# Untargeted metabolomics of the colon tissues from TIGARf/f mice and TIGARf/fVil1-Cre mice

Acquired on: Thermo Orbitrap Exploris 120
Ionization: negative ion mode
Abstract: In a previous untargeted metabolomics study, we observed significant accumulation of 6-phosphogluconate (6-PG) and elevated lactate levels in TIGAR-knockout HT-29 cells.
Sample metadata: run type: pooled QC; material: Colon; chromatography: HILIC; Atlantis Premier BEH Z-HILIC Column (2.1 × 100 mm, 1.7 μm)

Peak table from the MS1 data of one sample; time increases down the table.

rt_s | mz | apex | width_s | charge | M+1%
369 | 534.4471 | 4.5e6 | 2 | 2 | 34
369 | 322.9939 | 4.2e6 | 2 | - | -
369 | 524.9616 | 3.9e6 | 3 | 1 | 8
369 | 280.9493 | 3.8e6 | 4 | - | -
369 | 798.9301 | 2.7e6 | 2 | 1 | 37
369 | 533.9477 | 1.4e6 | 2 | - | -
369 | 179.0561 | 1.1e6 | 8 | - | -
369 | 158.9256 | 9.3e5 | 4 | - | -
369 | 417.0167 | 8.1e5 | 1 | - | -
369 | 195.0510 | 5.8e5 | 4 | - | -
369 | 527.9702 | 4.4e6 | 11 | 1 | 11
369 | 201.0255 | 3.9e6 | 2 | - | -
369 | 402.9945 | 3.8e6 | 5 | 1 | 10
369 | 603.9564 | 3.0e6 | 4 | 1 | 14
369 | 545.4314 | 2.8e6 | 3 | 1 | 21
369 | 1012.9835 | 2.6e6 | 3 | 1 | 24
369 | 71.0139 | 1.9e6 | 6 | - | -
369 | 523.9901 | 1.5e6 | 5 | - | -
369 | 454.5712 | 1.3e6 | 2 | 2 | 32
369 | 126.4981 | 1.3e6 | 4 | - | -
369 | 782.9563 | 1.0e6 | 3 | 2 | 55
369 | 525.4638 | 8.7e5 | 3 | 2 | 35
369 | 382.5497 | 7.7e5 | 2 | - | -
369 | 301.4747 | 7.3e5 | 2 | - | -
369 | 583.9653 | 7.2e5 | 3 | - | -
369 | 798.4314 | 5.4e5 | 3 | - | -
369 | 412.0485 | 5.3e5 | 2 | - | -
369 | 553.4214 | 5.3e5 | 2 | - | -
369 | 691.9813 | 4.4e5 | 3 | - | -
369 | 817.9056 | 4.1e5 | 2 | - | -
369 | 505.2183 | 3.9e5 | 3 | - | -
369 | 306.0766 | 3.2e6 | 3 | - | -
369 | 87.0087 | 2.2e6 | 5 | - | -
369 | 244.9524 | 1.5e6 | 4 | - | -
369 | 535.9456 | 1.4e6 | 4 | 2 | 35
369 | 547.9447 | 1.3e6 | 2 | - | -
369 | 128.0353 | 1.3e6 | 5 | - | -
369 | 789.4448 | 1.2e6 | 3 | - | -
369 | 318.0944 | 1.0e6 | 3 | - | -
369 | 304.0787 | 9.5e5 | 2 | - | -
369 | 158.9234 | 8.6e5 | 4 | - | -
369 | 103.0037 | 6.3e5 | 5 | - | -
369 | 72.9931 | 5.5e5 | 4 | - | -
369 | 349.0536 | 5.2e5 | 3 | - | -
369 | 394.0558 | 4.5e5 | 4 | - | -
369 | 174.9470 | 4.4e5 | 2 | - | -
370 | 203.0866 | 3.5e6 | 3 | - | -
370 | 201.0710 | 1.9e6 | 4 | - | -
370 | 799.4312 | 1.4e6 | 2 | 2 | 72
370 | 229.0466 | 1.1e6 | 4 | - | -
370 | 320.0623 | 9.4e5 | 4 | - | -
370 | 264.4777 | 8.7e5 | 4 | - | -
370 | 257.0779 | 7.8e5 | 4 | - | -
370 | 478.0868 | 5.8e5 | 3 | - | -
370 | 793.9438 | 4.9e5 | 4 | - | -
370 | 203.0740 | 4.8e5 | 3 | - | -
370 | 339.1994 | 4.3e5 | 2 | - | -
370 | 1034.9527 | 2.7e6 | 4 | 1 | 39
370 | 89.0244 | 2.6e6 | 8 | - | -
370 | 260.0258 | 9.8e5 | 4 | - | -
370 | 243.0623 | 5.6e5 | 4 | - | -
370 | 201.0255 | 4.6e6 | 2 | 1 | 8
370 | 241.0595 | 3.3e6 | 7 | - | -
370 | 545.9322 | 9.2e5 | 4 | 1 | 36
370 | 271.4641 | 8.9e5 | 4 | - | -
370 | 408.0111 | 7.1e5 | 3 | - | -
370 | 781.4558 | 3.8e6 | 4 | 2 | 77
370 | 264.4739 | 3.5e6 | 5 | 2 | 17
370 | 528.4580 | 3.0e6 | 4 | 1 | 29
370 | 607.9242 | 2.0e6 | 4 | 1 | 25
370 | 336.0161 | 1.1e6 | 6 | - | -
370 | 466.0018 | 1.1e6 | 4 | - | -
370 | 609.9607 | 9.6e5 | 7 | - | -
370 | 346.0553 | 8.9e5 | 5 | - | -
370 | 284.9782 | 6.5e5 | 2 | - | -
370 | 278.8717 | 5.7e5 | 4 | - | -
370 | 809.9162 | 5.6e5 | 3 | 2 | 97
370 | 1035.4539 | 5.4e5 | 3 | - | -
370 | 638.0066 | 4.7e5 | 2 | 2 | 48
370 | 384.5082 | 4.6e5 | 3 | - | -
371 | 226.9419 | 3.2e6 | 7 | - | -
371 | 445.0151 | 1.8e6 | 4 | - | -
371 | 789.9457 | 6.3e5 | 4 | - | -
371 | 508.0125 | 6.2e5 | 3 | - | -
371 | 518.9747 | 4.5e5 | 4 | - | -
371 | 650.1554 | 4.2e5 | 4 | - | -
371 | 83.0138 | 4.1e5 | 4 | - | -
371 | 393.4897 | 4.0e5 | 2 | - | -
371 | 296.8823 | 3.9e5 | 5 | - | -
371 | 217.0030 | 4.2e6 | 2 | - | -
371 | 303.0834 | 2.5e6 | 4 | 1 | 14
371 | 393.0717 | 2.0e6 | 4 | - | -
371 | 147.0299 | 1.6e6 | 4 | - | -
371 | 792.4429 | 9.8e5 | 4 | 2 | 85
371 | 275.0174 | 9.7e5 | 4 | - | -
371 | 96.0091 | 4.2e5 | 2 | - | -
371 | 158.9391 | 4.1e5 | 6 | - | -
371 | 236.0234 | 9.6e5 | 3 | - | -
371 | 549.9397 | 8.1e5 | 5 | 1 | 21
371 | 203.0231 | 7.9e5 | 6 | - | -
371 | 261.9792 | 7.3e5 | 4 | - | -
371 | 412.9110 | 7.2e5 | 5 | - | -
371 | 306.0467 | 4.5e5 | 4 | - | -
371 | 621.0375 | 4.0e6 | 5 | 1 | 19
371 | 451.0595 | 8.6e5 | 6 | 1 | 20
371 | 543.9446 | 8.1e5 | 10 | - | -
371 | 545.9680 | 5.1e5 | 5 | - | -
371 | 312.4639 | 4.8e5 | 4 | - | -
371 | 400.0486 | 4.5e5 | 4 | - | -
371 | 538.9491 | 4.0e5 | 5 | - | -
372 | 168.0302 | 1.7e6 | 2 | - | -
372 | 132.0303 | 1.1e6 | 4 | - | -
372 | 529.9553 | 1.0e6 | 4 | - | -
372 | 227.0673 | 9.1e5 | 4 | - | -
372 | 202.0263 | 7.5e5 | 5 | - | -
372 | 291.9898 | 5.3e5 | 7 | - | -
372 | 111.0088 | 1.6e6 | 6 | - | -
372 | 154.9751 | 1.2e6 | 4 | - | -
372 | 285.0728 | 1.1e6 | 4 | 1 | 9
372 | 298.0239 | 8.3e5 | 8 | - | -
372 | 155.0461 | 7.6e5 | 3 | - | -
372 | 96.0091 | 5.9e5 | 2 | - | -
372 | 116.0071 | 4.4e5 | 3 | - | -
372 | 85.0043 | 4.3e5 | 2 | - | -
372 | 168.9893 | 1.6e6 | 5 | - | -
372 | 254.9912 | 8.3e5 | 6 | - | -
373 | 111.0088 | 1.8e6 | 1 | - | -
373 | 297.0827 | 6.6e5 | 9 | - | -
373 | 387.0356 | 4.2e5 | 5 | 1 | 15
374 | 475.0605 | 2.7e6 | 4 | 1 | 17
374 | 306.9083 | 4.1e5 | 5 | - | -
374 | 196.8948 | 7.9e5 | 3 | - | -
374 | 165.0404 | 3.7e6 | 2 | - | -
374 | 89.0244 | 2.0e6 | 6 | - | -
374 | 88.0404 | 1.4e6 | 6 | - | -
374 | 394.9237 | 1.6e6 | 3 | 1 | 8
374 | 397.1030 | 1.0e6 | 3 | 1 | 13
374 | 192.0231 | 6.0e5 | 2 | - | -
374 | 288.9594 | 4.7e5 | 5 | - | -
375 | 196.8949 | 7.6e5 | 3 | - | -
375 | 284.9109 | 2.6e6 | 4 | 1 | 2
375 | 194.9058 | 4.5e5 | 6 | - | -
375 | 440.9837 | 5.3e5 | 4 | - | -
375 | 168.9894 | 1.5e6 | 5 | - | -
376 | 112.0517 | 1.6e6 | 4 | - | -
376 | 115.0037 | 2.4e6 | 3 | - | -
376 | 412.0486 | 5.6e5 | 4 | 1 | 14
376 | 549.9523 | 4.2e5 | 6 | 1 | 14
377 | 386.0329 | 2.4e6 | 5 | - | -
377 | 338.0665 | 2.1e6 | 2 | 1 | 11
377 | 173.0091 | 1.8e6 | 2 | - | -
377 | 85.0295 | 7.1e5 | 2 | - | -
377 | 88.9880 | 6.6e5 | 8 | - | -
377 | 229.0466 | 5.2e5 | 3 | 1 | 11
377 | 192.0231 | 2.6e6 | 2 | - | -
378 | 317.0991 | 9.6e5 | 3 | - | -
378 | 147.0299 | 5.0e5 | 4 | - | -
378 | 85.0295 | 1.0e6 | 1 | - | -
378 | 192.0231 | 3.6e6 | 1 | - | -
378 | 115.0037 | 2.3e6 | 2 | - | -
379 | 112.0121 | 1.2e6 | 1 | - | -
379 | 130.9986 | 5.1e5 | 2 | - | -
379 | 416.1419 | 4.8e5 | 5 | - | -
380 | 141.0170 | 1.1e6 | 14 | - | -
380 | 87.0087 | 2.7e6 | 4 | - | -
380 | 115.0037 | 2.1e6 | 1 | - | -
380 | 112.0517 | 1.6e6 | 2 | - | -
380 | 168.9894 | 1.5e6 | 3 | - | -
380 | 417.0694 | 8.1e5 | 5 | 1 | 16
380 | 261.0729 | 4.9e5 | 5 | 1 | 13
380 | 88.0404 | 1.3e6 | 2 | - | -
380 | 78.9591 | 1.6e6 | 5 | - | -
381 | 115.0037 | 1.7e6 | 4 | - | -
381 | 85.0295 | 1.7e6 | 2 | - | -
381 | 193.0239 | 1.3e6 | 4 | - | -
381 | 83.0251 | 6.2e5 | 17 | - | -
382 | 217.0031 | 1.9e6 | 3 | - | -
382 | 89.0244 | 2.0e6 | 1 | - | -
382 | 88.0404 | 1.3e6 | 2 | - | -
382 | 388.0646 | 7.0e5 | 5 | 1 | 13
383 | 652.1713 | 1.1e6 | 6 | 1 | 27
383 | 203.9474 | 9.8e5 | 2 | - | -
383 | 147.0299 | 8.1e5 | 3 | - | -
383 | 174.0125 | 7.4e5 | 14 | - | -
383 | 85.0295 | 3.9e6 | 2 | 1 | 6
383 | 112.0517 | 1.4e6 | 2 | - | -
383 | 325.5821 | 7.2e5 | 4 | 2 | 21
383 | 405.0282 | 4.4e5 | 4 | 1 | 22
383 | 406.9920 | 2.2e6 | 6 | 1 | 15
383 | 295.9928 | 5.3e5 | 5 | - | -
383 | 425.0026 | 5.1e5 | 6 | 1 | 22
383 | 184.9548 | 4.0e5 | 7 | - | -
384 | 217.0031 | 2.9e6 | 2 | - | -
384 | 89.0244 | 2.0e6 | 5 | - | -
384 | 764.0503 | 5.5e5 | 8 | 1 | 28
384 | 168.9993 | 4.6e6 | 4 | 1 | 9
384 | 620.0201 | 2.8e6 | 7 | 1 | 21
384 | 88.0404 | 1.2e6 | 2 | - | -
384 | 126.9888 | 5.6e5 | 5 | - | -
384 | 405.0158 | 4.8e5 | 4 | 1 | 29
